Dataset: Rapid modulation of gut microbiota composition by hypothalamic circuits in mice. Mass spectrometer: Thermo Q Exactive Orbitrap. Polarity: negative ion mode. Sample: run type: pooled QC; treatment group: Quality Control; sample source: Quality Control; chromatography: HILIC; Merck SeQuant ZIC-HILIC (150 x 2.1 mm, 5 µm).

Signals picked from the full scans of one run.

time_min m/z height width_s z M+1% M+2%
17.81 82.947 5.3e4 132 - - -
17.81 91.097 4.0e4 32 - - -
17.87 118.905 5.4e4 106 - - -
17.87 229.156 4.2e4 13 - - -
17.87 142.976 3.2e4 29 - - -
17.92 244.141 1.3e5 13 - - -
17.92 162.057 4.3e4 48 - - -
17.92 213.125 4.2e4 103 - - -
17.97 91.027 3.4e5 22 - - -
17.97 90.980 2.8e5 13 - - -
17.97 325.239 4.4e4 164 - - -
17.97 236.005 4.0e4 58 - - -
18.03 317.183 6.3e4 22 - - -
18.03 265.951 3.6e4 55 - - -
18.08 274.152 2.9e5 13 - - -
18.08 229.006 7.3e4 48 - - -
18.08 337.148 5.6e4 13 - - -
18.08 126.882 3.8e4 67 - - -
18.13 90.981 4.2e5 45 - - -
18.13 203.937 8.2e4 58 - - -
18.13 91.023 7.8e4 45 - - -
18.13 169.063 5.0e4 61 - - -
18.13 185.013 3.2e4 26 - - -
18.19 91.028 4.9e5 26 - - -
18.19 303.167 9.0e4 16 - - -
18.19 155.000 4.4e4 29 - - -
18.19 185.057 4.1e4 113 - - -
18.24 132.068 8.8e4 100 - - -
18.24 213.911 4.6e4 151 - - -
18.29 216.136 3.9e5 19 - - -
18.29 90.982 2.5e5 10 - - -
18.29 96.010 4.6e4 29 - - -
18.29 188.934 4.4e4 61 - - -
18.29 146.925 3.8e4 145 - - -
18.35 346.056 5.2e4 45 - - -
18.35 91.097 4.3e4 32 - - -
18.35 296.982 4.1e4 32 - - -
18.35 114.991 4.1e4 35 - - -
18.35 178.978 3.9e4 116 - - -
18.35 108.014 3.0e4 19 - - -
18.35 155.875 2.8e4 32 - - -
18.40 175.026 8.5e5 13 - - -
18.40 257.819 3.0e5 13 - - -
18.40 255.822 2.7e5 13 - - -
18.40 197.809 2.4e5 16 - - -
18.40 195.812 2.1e5 26 - - -
18.40 254.015 1.1e5 26 - - -
18.40 92.929 9.2e4 16 - - -
18.40 152.997 4.5e4 29 - - -
18.46 246.146 6.5e5 16 - - -
18.46 148.045 2.0e5 19 - - -
18.46 309.142 1.3e5 13 - - -
18.46 570.228 9.9e4 13 - - -
18.46 194.104 7.0e4 208 - - -
18.46 314.133 6.6e4 19 - - -
18.46 137.047 5.1e4 58 - - -
18.46 119.056 4.1e4 26 - - -
18.51 202.121 1.3e5 13 - - -
18.51 91.018 1.3e5 16 - - -
18.56 91.027 4.4e5 19 - - -
18.56 139.005 4.3e4 26 - - -
18.62 260.136 2.2e5 16 - - -
18.62 144.993 4.1e4 157 - - -
18.62 126.021 3.4e4 13 - - -
18.67 90.994 1.4e5 51 - - -
18.67 82.947 4.1e4 45 - - -
18.72 164.958 5.9e4 241 - - -
18.77 91.028 4.2e5 10 - - -
18.77 182.980 8.2e4 51 - - -
18.83 114.021 4.3e4 64 - - -
18.83 627.250 3.9e4 13 - - -
18.88 68.996 2.9e5 13 - - -
18.88 228.999 1.9e5 38 - - -
18.88 174.042 6.8e4 22 - - -
18.88 90.911 4.3e4 45 - - -
18.88 248.078 3.4e4 19 - - -
18.88 227.141 3.0e4 38 - - -
18.93 91.027 4.5e5 16 - - -
18.93 232.130 2.8e5 13 - - -
18.93 243.062 4.5e4 93 - - -
18.99 114.057 4.2e4 29 - - -
18.99 84.991 3.6e4 51 - - -
19.04 145.951 4.2e4 119 - - -
19.04 226.910 3.5e4 39 - - -
19.10 313.098 8.0e4 308 - - -
19.10 73.971 4.2e4 99 - - -
19.20 197.853 1.4e5 22 - - -
19.25 241.899 3.7e5 87 - - -
19.25 170.834 3.2e5 22 - - -
19.25 172.831 1.6e5 22 - - -
19.25 195.856 1.2e5 19 - - -
19.25 92.011 1.1e5 144 - - -
19.25 174.830 8.6e4 16 - - -
19.31 168.837 2.5e5 22 - - -
19.31 137.047 6.4e4 196 - - -
19.31 199.851 5.9e4 19 - - -
19.31 178.978 4.4e4 48 - - -
19.36 229.006 7.6e4 67 - - -
19.36 240.911 6.8e4 67 - - -
19.36 447.275 6.0e4 209 - - -
19.36 265.950 5.4e4 77 - - -
19.36 232.932 4.4e4 26 - - -
19.36 169.088 4.2e4 80 - - -
19.36 142.997 3.5e4 26 - - -
19.42 173.010 4.1e5 26 - - -
19.42 91.028 3.9e5 19 - - -
19.42 175.026 2.2e5 54 - - -
19.42 143.000 1.8e5 19 - - -
19.42 212.885 1.7e5 83 - - -
19.42 245.895 7.8e4 80 - - -
19.42 191.863 5.6e4 22 - - -
19.42 127.005 4.2e4 51 - - -
19.42 162.895 3.4e4 13 - - -
19.42 144.925 3.2e4 32 - - -
19.42 153.032 3.1e4 16 - - -
19.47 216.877 7.8e5 90 - - -
19.47 661.506 4.4e4 87 - - -
19.47 172.987 3.8e4 22 - - -
19.47 226.997 3.7e4 42 - - -
19.47 192.856 3.2e4 19 - - -
19.52 186.898 1.7e5 80 - - -
19.52 206.922 4.1e4 83 - - -
19.52 91.098 3.7e4 16 - - -
19.52 238.932 3.1e4 19 - - -
19.58 243.899 1.9e5 77 - - -
19.58 275.906 6.5e4 80 - - -
19.58 135.972 5.2e4 67 - - -
19.58 182.898 3.8e4 58 - - -
19.63 248.922 2.1e5 192 - - -
19.63 155.000 1.5e5 29 - - -
19.63 122.896 1.2e5 83 - - -
19.63 99.010 9.1e4 71 - - -
19.63 116.908 6.0e4 109 - - -
19.63 82.947 4.8e4 58 - - -
19.63 159.067 4.6e4 131 - - -
19.63 437.291 4.3e4 22 - - -
19.63 142.983 4.0e4 77 - - -
19.63 187.935 3.1e4 39 - - -
19.68 114.991 5.3e4 51 - - -
19.68 221.031 5.1e4 35 - - -
19.74 121.031 2.0e5 456 - - -
19.74 96.010 6.2e4 144 - - -
19.74 170.945 6.1e4 80 - - -
19.74 127.053 4.6e4 42 - - -
19.79 207.052 9.5e5 16 1 7 -
19.79 130.089 9.3e5 13 - - -
19.79 399.276 7.7e5 19 1 18 -
19.79 115.005 6.6e5 38 - - -
19.79 219.015 6.3e5 13 - - -
19.79 105.020 6.2e5 443 - - -
19.79 163.026 5.9e5 61 - - -
19.79 146.029 5.6e5 32 - - -
19.79 149.047 4.9e5 19 - - -
19.79 303.233 4.8e5 511 1 20 -
19.79 148.045 4.7e5 16 - - -
19.79 312.095 4.4e5 523 - - -
19.79 161.047 3.9e5 22 - - -
19.79 193.036 3.7e5 16 - - -
19.79 71.014 3.4e5 215 - - -
19.79 131.036 3.3e5 38 - - -
19.79 179.057 2.8e5 16 - - -
19.79 129.021 2.5e5 58 - - -
19.79 201.803 2.5e5 13 - - -
19.79 327.233 2.2e5 54 1 24 -
19.79 116.073 2.1e5 13 - - -
19.79 123.063 2.1e5 16 - - -
19.79 88.041 2.1e5 13 - - -
19.79 197.067 2.1e5 16 - - -
19.79 147.031 2.0e5 22 - - -
19.79 126.032 2.0e5 26 - - -
19.79 239.078 2.0e5 16 - - -
19.79 158.083 1.9e5 42 - - -
19.79 151.062 1.9e5 16 - - -
19.79 375.276 1.9e5 74 1 27 -
19.79 144.031 1.8e5 26 - - -
19.79 303.083 1.8e5 295 - - -
19.79 119.036 1.7e5 16 - - -
19.79 218.965 1.7e5 106 - - -
19.79 207.837 1.5e5 42 - - -
19.79 205.840 1.4e5 48 - - -
19.79 154.016 1.4e5 19 - - -
19.79 162.941 1.3e5 87 - - -
19.79 325.239 1.3e5 16 - - -
19.79 177.041 1.2e5 13 - - -
19.79 209.950 1.2e5 77 - - -
19.79 281.249 1.2e5 13 - - -
19.79 236.005 1.2e5 38 - - -
19.79 172.099 1.2e5 19 - - -
19.79 145.052 1.1e5 54 - - -
19.79 114.057 1.1e5 16 - - -
19.79 403.307 1.1e5 357 - - -
19.79 174.042 1.1e5 38 - - -
19.79 258.819 1.1e5 32 - - -
19.79 193.816 1.1e5 19 - - -
19.79 221.903 1.0e5 22 - - -
19.79 205.036 1.0e5 19 - - -
19.79 162.833 1.0e5 45 - - -
19.79 187.099 1.0e5 16 - - -
19.79 226.065 9.9e4 83 - - -
19.79 120.014 9.8e4 38 - - -
19.79 125.037 9.4e4 122 - - -
19.79 168.888 9.4e4 74 - - -
19.79 283.264 9.1e4 29 - - -
19.79 145.015 8.8e4 26 - - -
19.79 154.059 8.7e4 26 - - -
19.79 73.030 8.5e4 35 - - -
19.79 248.078 8.2e4 38 - - -
19.79 88.005 8.2e4 109 - - -
19.79 224.828 7.2e4 22 - - -
19.79 190.055 7.2e4 38 - - -
19.79 88.989 6.9e4 109 - - -
19.79 143.036 6.9e4 32 - - -
19.79 160.063 6.9e4 58 - - -
19.79 137.026 6.8e4 183 - - -
19.79 140.037 6.4e4 32 - - -
19.79 329.270 6.0e4 22 - - -
19.79 160.045 6.0e4 29 - - -
19.79 222.027 5.3e4 42 - - -
19.79 450.286 5.1e4 93 - - -
19.79 261.813 5.1e4 54 - - -
19.79 297.244 5.0e4 32 - - -
19.79 197.023 5.0e4 26 - - -
19.79 220.963 5.0e4 189 - - -
19.79 126.021 4.4e4 109 - - -
19.79 178.052 4.3e4 58 - - -
19.79 142.976 3.6e4 42 - - -
19.79 62.985 3.6e4 205 - - -
19.84 164.073 4.8e5 16 - - -
19.84 104.036 4.3e5 32 - - -
19.84 146.047 4.3e5 32 - - -
19.84 259.816 3.9e5 45 - - -
19.84 90.981 3.8e5 38 - - -
19.84 279.233 3.6e5 29 1 21 -
19.84 101.026 2.1e5 19 - - -
19.84 423.275 1.4e5 218 - - -
19.84 401.292 1.2e5 38 - - -
19.84 74.025 1.1e5 22 - - -
19.84 219.846 9.7e4 16 - - -
19.84 187.853 8.3e4 32 - - -
19.84 218.104 8.0e4 29 - - -
19.84 194.083 7.3e4 38 - - -
19.84 295.228 7.1e4 55 - - -
19.84 192.067 7.1e4 35 - - -
19.84 253.827 6.9e4 51 - - -
19.84 453.305 6.1e4 315 - - -
19.84 173.083 5.3e4 55 - - -
19.84 265.851 5.0e4 22 - - -
19.84 274.177 5.0e4 42 - - -
19.84 243.062 4.8e4 90 - - -
19.84 173.967 4.8e4 58 - - -
19.84 146.925 4.8e4 80 - - -
19.84 235.926 4.8e4 45 - - -
19.84 185.058 4.7e4 61 - - -
19.84 141.032 4.1e4 42 - - -
19.84 160.041 3.5e4 64 - - -
19.84 297.113 3.4e4 45 - - -
19.84 213.125 3.2e4 19 - - -
19.84 127.871 3.1e4 35 - - -
19.90 182.980 8.8e4 71 - - -
19.90 94.973 5.3e4 42 - - -
19.90 289.902 5.1e4 38 - - -
19.90 163.041 5.1e4 96 - - -
19.90 346.056 4.6e4 48 - - -
19.90 138.861 4.4e4 38 - - -
19.90 135.922 4.2e4 87 - - -
19.90 125.026 4.2e4 42 - - -
19.90 145.088 4.1e4 64 - - -
19.90 155.047 3.6e4 74 - - -
19.90 157.873 2.7e4 22 - - -
19.95 91.991 6.7e4 48 - - -
20.00 91.027 3.8e5 45 - - -
20.00 122.026 1.3e5 434 - - -
20.00 177.907 6.3e4 64 - - -
20.00 94.926 6.3e4 54 - - -
20.00 271.228 5.4e4 61 - - -
20.00 232.932 3.5e4 22 - - -
20.06 68.996 3.7e5 77 - - -
20.06 231.944 1.3e5 80 - - -
20.06 204.925 9.2e4 77 - - -
20.06 124.985 7.5e4 103 - - -
20.06 91.032 5.3e4 35 - - -
20.06 296.982 5.2e4 61 - - -
20.06 135.052 4.7e4 54 - - -
20.06 124.892 4.5e4 67 - - -
20.06 145.863 3.4e4 55 - - -
20.11 158.848 8.0e5 144 - - -
20.11 165.838 9.1e4 80 - - -
20.11 215.881 7.0e4 93 - - -
20.11 221.843 5.3e4 74 - - -
20.11 246.988 5.2e4 180 - - -
20.16 166.834 3.8e5 209 - - -
20.16 182.998 1.1e5 112 - - -
20.16 162.847 8.5e4 22 - - -
20.16 256.822 8.1e4 48 - - -
20.16 160.850 7.0e4 54 - - -
20.16 187.874 6.8e4 16 - - -
20.16 224.042 4.4e4 71 - - -
20.22 162.833 7.2e4 29 - - -
20.22 114.057 4.6e4 45 - - -
20.27 90.981 2.9e5 16 - - -
20.27 135.972 4.6e4 32 - - -
20.32 186.865 1.2e5 22 - - -
20.32 173.058 7.0e4 170 - - -
20.32 93.011 4.8e4 29 - - -
20.32 301.239 2.9e4 19 - - -
20.38 112.042 7.2e4 170 - - -
20.38 354.958 3.3e4 29 - - -
20.43 304.914 1.5e5 29 - - -
20.43 178.950 8.1e4 32 - - -
20.43 183.915 4.9e4 80 - - -
20.43 303.960 4.8e4 80 - - -
20.43 208.954 3.6e4 29 - - -
20.43 136.030 3.4e4 29 - - -
20.43 154.063 3.3e4 32 - - -
20.48 208.937 2.1e5 64 - - -
20.48 259.933 1.5e5 55 - - -
20.48 182.997 9.2e4 122 - - -
20.48 166.925 8.3e4 36 - - -
20.48 321.904 7.1e4 26 - - -
20.48 320.887 5.8e4 71 - - -
20.48 372.901 4.9e4 39 - - -
20.48 154.900 3.9e4 45 - - -
20.54 90.982 3.9e5 32 - - -
20.54 188.973 6.3e4 39 - - -
20.54 144.047 6.2e4 116 - - -
20.54 174.830 6.0e4 48 - - -
20.59 191.947 4.8e5 52 - - -
20.59 242.944 3.2e5 45 - - -
20.59 164.928 2.6e5 42 - - -
20.59 170.834 2.6e5 36 - - -
20.59 218.983 1.9e5 55 - - -
20.59 146.962 1.7e5 32 - - -
20.59 168.837 1.6e5 42 - - -
20.59 172.831 1.3e5 39 - - -
20.59 183.849 1.1e5 109 - - -
20.59 143.072 4.7e4 77 - - -
20.59 311.223 3.3e4 29 - - -
20.59 338.894 3.0e4 26 - - -
20.65 91.028 4.0e5 55 - - -
20.65 225.927 3.8e5 68 - - -
20.65 181.918 1.4e5 61 - - -
20.65 286.970 8.7e4 68 - - -
20.65 235.973 8.5e4 51 - - -
20.65 232.915 7.2e4 61 - - -
20.65 128.879 6.6e4 74 - - -
20.65 197.853 6.3e4 45 - - -
20.65 195.856 4.0e4 29 - - -
20.70 310.931 9.6e4 58 - - -
20.70 160.836 8.3e4 99 - - -
20.70 88.041 5.9e4 13 - - -
20.70 112.025 3.8e4 19 - - -
20.70 160.042 3.4e4 29 - - -
20.70 160.898 2.8e4 29 - - -
20.75 68.996 3.2e5 42 - - -
20.75 91.026 2.1e5 13 - - -
20.75 84.944 4.6e4 218 - - -
20.81 90.980 2.9e5 16 - - -
20.81 198.908 9.0e4 52 - - -
20.81 276.924 7.1e4 55 - - -
20.81 140.037 4.7e4 36 - - -
20.81 249.905 4.6e4 64 - - -
20.81 183.056 2.9e4 45 - - -
20.86 148.045 1.3e5 77 - - -
20.86 125.874 6.7e4 247 - - -
20.86 159.067 5.0e4 48 - - -
20.86 301.238 4.7e4 32 - - -
20.86 235.926 4.5e4 35 - - -
20.86 424.279 4.0e4 58 - - -
20.92 91.098 4.0e4 39 - - -
20.92 62.985 3.6e4 35 - - -
20.97 228.999 1.7e5 77 - - -
20.97 125.026 5.0e4 38 - - -
20.97 637.506 3.7e4 42 - - -
20.97 160.045 2.9e4 39 - - -
20.97 121.006 2.7e4 35 - - -
21.02 75.009 4.4e5 482 - - -
21.02 88.041 5.0e4 26 - - -
21.02 372.312 4.7e4 32 - - -
21.02 169.063 4.2e4 96 - - -
21.02 184.074 4.1e4 100 - - -
21.02 130.993 4.0e4 67 - - -
21.02 206.922 3.3e4 57 - - -
21.02 665.538 2.9e4 19 - - -
21.07 297.113 2.9e4 35 - - -
21.13 91.015 1.3e5 68 - - -
21.13 162.833 6.3e4 38 - - -
21.13 210.932 4.9e4 112 - - -
21.13 159.966 3.7e4 42 - - -
21.18 368.281 7.7e4 77 - - -
21.18 146.973 4.9e4 32 - - -
21.18 189.871 4.1e4 42 - - -
21.18 129.032 4.1e4 52 - - -
21.18 213.125 3.1e4 32 - - -
21.24 68.996 3.3e5 42 - - -
21.24 115.016 4.7e4 83 - - -
21.24 188.859 4.1e4 35 - - -
21.24 145.863 4.0e4 125 - - -
21.24 84.991 3.1e4 16 - - -
21.24 173.083 2.8e4 32 - - -
21.29 317.830 4.1e4 42 - - -
